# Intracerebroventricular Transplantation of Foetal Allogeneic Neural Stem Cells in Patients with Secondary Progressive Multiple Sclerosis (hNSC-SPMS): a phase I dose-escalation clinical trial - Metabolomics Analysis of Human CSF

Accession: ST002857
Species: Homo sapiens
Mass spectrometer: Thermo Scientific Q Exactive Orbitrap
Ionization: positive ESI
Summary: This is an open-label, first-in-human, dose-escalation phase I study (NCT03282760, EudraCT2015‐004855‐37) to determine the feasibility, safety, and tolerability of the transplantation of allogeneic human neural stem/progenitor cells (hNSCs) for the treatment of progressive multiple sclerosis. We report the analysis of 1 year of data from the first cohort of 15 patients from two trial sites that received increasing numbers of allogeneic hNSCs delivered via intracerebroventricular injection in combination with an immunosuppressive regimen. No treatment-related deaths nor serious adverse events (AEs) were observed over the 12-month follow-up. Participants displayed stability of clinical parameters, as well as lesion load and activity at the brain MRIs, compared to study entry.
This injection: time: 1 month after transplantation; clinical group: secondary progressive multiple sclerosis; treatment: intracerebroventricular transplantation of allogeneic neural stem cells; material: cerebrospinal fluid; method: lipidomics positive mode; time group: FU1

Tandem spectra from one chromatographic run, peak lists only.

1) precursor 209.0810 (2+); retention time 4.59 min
peak_mz  Int.
135.081  100
149.023  26
167.055  10
107.050  8

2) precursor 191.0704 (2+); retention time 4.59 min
peak_mz  Int.
149.023  100
135.080  27
167.055  11
107.050  5
147.080  3
142.391  2
203.560  2
142.797  2
77.882  2
68.464  2
128.833  2
104.238  2

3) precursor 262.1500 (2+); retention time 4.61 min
peak_mz  Int.
160.045  100
178.056  69
142.036  9
125.973  6
194.329  6
60.021  5
59.512  5
121.771  5
73.818  5
53.936  5
66.679  5
50.364  4
80.101  4

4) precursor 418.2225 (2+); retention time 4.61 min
peak_mz  Int.
191.107  100
209.117  58
135.080  52
117.055  28
173.097  15
68.586  12
103.485  10
83.209  9
117.617  9
82.774  9
50.495  8

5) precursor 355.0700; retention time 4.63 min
peak_mz  Int.
91.058  100
285.011  36
73.048  16
134.144  16
74.933  14

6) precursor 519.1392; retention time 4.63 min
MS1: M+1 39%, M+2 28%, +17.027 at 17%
peak_mz  Int.
299.061  100
142.594  71
359.649  70
96.152  65
167.057  64
161.629  62
131.291  62
70.616  60
119.470  59
96.527  55

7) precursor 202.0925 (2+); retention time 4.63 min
peak_mz  Int.
160.045  100
178.056  60
142.035  20
136.046  6
119.019  6
102.091  5
124.732  5
137.030  5
214.715  4
110.578  4
65.385  4
123.119  4
130.781  4
75.401  4
72.798  3
91.218  3
52.526  3

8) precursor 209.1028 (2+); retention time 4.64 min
peak_mz  Int.
135.080  100
149.023  24
107.050  9
167.055  9

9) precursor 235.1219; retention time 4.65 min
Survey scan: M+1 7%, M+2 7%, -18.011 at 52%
peak_mz  Int.
92.160  100
122.648  86
101.988  84
91.506  81
143.150  78
77.121  78
75.188  62

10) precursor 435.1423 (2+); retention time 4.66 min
peak_mz  Int.
361.148  100
417.179  100
215.267  97
100.620  75
73.665  73
71.235  67
57.325  67
160.599  66
84.753  63

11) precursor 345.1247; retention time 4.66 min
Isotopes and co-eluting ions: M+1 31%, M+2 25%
peak_mz  Int.
261.029  100
285.298  18
144.191  10
305.830  10
204.132  9

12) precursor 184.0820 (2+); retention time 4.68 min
peak_mz  Int.
119.019  100
137.030  62
142.035  40
160.046  19
101.009  9
161.066  9
179.076  8
161.041  4
86.097  3
161.885  3
164.625  3
74.227  2
68.612  2
60.564  2

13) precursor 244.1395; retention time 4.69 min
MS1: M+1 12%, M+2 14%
peak_mz  Int.
119.019  100
161.066  84
137.030  75
179.076  71
142.035  59
160.045  37
101.009  8
179.052  8
184.082  6
199.127  5
56.024  5

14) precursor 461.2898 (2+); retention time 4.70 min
peak_mz  Int.
209.117  100
135.080  93
331.105  49
302.593  40
266.337  40
111.802  38
73.744  37
129.929  37
86.920  37
70.430  36
85.873  36
55.242  34

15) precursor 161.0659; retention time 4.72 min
peak_mz  Int.
134.606  100
102.448  74
76.804  73
55.680  69
51.032  64
50.542  62
52.913  59

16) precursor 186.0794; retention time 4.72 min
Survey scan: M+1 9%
peak_mz  Int.
121.016  100
139.027  55
144.032  24
144.102  19
124.955  18

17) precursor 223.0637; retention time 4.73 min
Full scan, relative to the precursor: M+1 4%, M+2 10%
peak_mz  Int.
223.064  100
163.748  27
163.427  25
149.768  22
105.235  22
76.045  22
53.524  20
87.607  20
88.068  20
80.449  20
73.367  19

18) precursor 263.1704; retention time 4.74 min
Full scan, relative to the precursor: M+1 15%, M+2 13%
peak_mz  Int.
119.019  100
161.066  86
179.076  82
137.030  71
161.039  18
179.052  17
101.009  7
203.113  5
101.950  5
142.034  4
160.046  4
119.961  3
225.822  3
75.016  3
73.895  3

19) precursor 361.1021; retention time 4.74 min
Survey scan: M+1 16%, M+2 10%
peak_mz  Int.
277.008  100
258.997  45
187.497  25
284.530  25
95.133  20
65.428  20
62.682  19
51.615  17

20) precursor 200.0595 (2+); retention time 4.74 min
peak_mz  Int.
134.996  100
116.986  77
98.976  52
176.983  36
153.007  31
153.967  12
132.993  8
114.983  6
158.012  6
135.032  5
56.966  5
153.044  4
177.043  4
158.973  3
145.058  3
116.107  3
107.160  3
125.591  3
64.914  3
60.871  3

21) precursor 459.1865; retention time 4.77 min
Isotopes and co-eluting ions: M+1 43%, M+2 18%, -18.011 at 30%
peak_mz  Int.
399.162  100
274.974  90
380.327  79
72.036  74

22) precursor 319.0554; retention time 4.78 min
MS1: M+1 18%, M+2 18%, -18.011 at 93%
peak_mz  Int.
80.823  100
180.725  90
105.396  85
99.921  80
88.778  79
62.741  72

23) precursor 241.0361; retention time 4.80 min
peak_mz  Int.
116.986  100
134.997  93
98.976  77
225.043  65
176.984  43
158.013  36
223.064  22
153.007  21
135.033  17
158.973  15
157.029  14
176.023  12
177.044  9
102.040  9
115.881  8
140.002  8
93.863  7

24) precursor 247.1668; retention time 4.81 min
peak_mz  Int.
124.087  100
104.993  44
205.988  28
182.052  12
163.020  10
140.004  9
139.028  9
114.093  8
145.011  7
71.035  6

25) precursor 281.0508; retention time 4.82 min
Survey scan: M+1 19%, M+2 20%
peak_mz  Int.
104.993  100
247.238  84
207.858  77
89.060  71
191.086  70
63.048  64
60.077  59

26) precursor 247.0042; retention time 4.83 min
peak_mz  Int.
124.087  100
104.993  32
205.988  8
191.200  7
171.121  7
53.987  6
73.079  6
153.828  6

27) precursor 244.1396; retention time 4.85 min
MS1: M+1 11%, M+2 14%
peak_mz  Int.
119.019  100
137.029  78
179.076  78
142.035  75
161.066  64
160.046  33
101.009  10

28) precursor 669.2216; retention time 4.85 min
peak_mz  Int.
59.061  100
227.885  79
188.694  67
156.753  64
148.533  64
191.106  60
90.568  56
90.856  55
77.506  54
65.501  48
61.625  47
61.642  45

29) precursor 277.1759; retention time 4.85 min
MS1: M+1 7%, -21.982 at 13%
peak_mz  Int.
174.112  100
277.174  54
217.281  43
78.391  43
51.001  42
77.330  38
71.610  36
54.306  33

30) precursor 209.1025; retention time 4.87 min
peak_mz  Int.
167.055  100
135.081  63
149.023  27
149.045  10
209.101  7
107.049  7
114.987  4
69.987  3
64.095  3
92.007  3
65.987  3
69.019  3
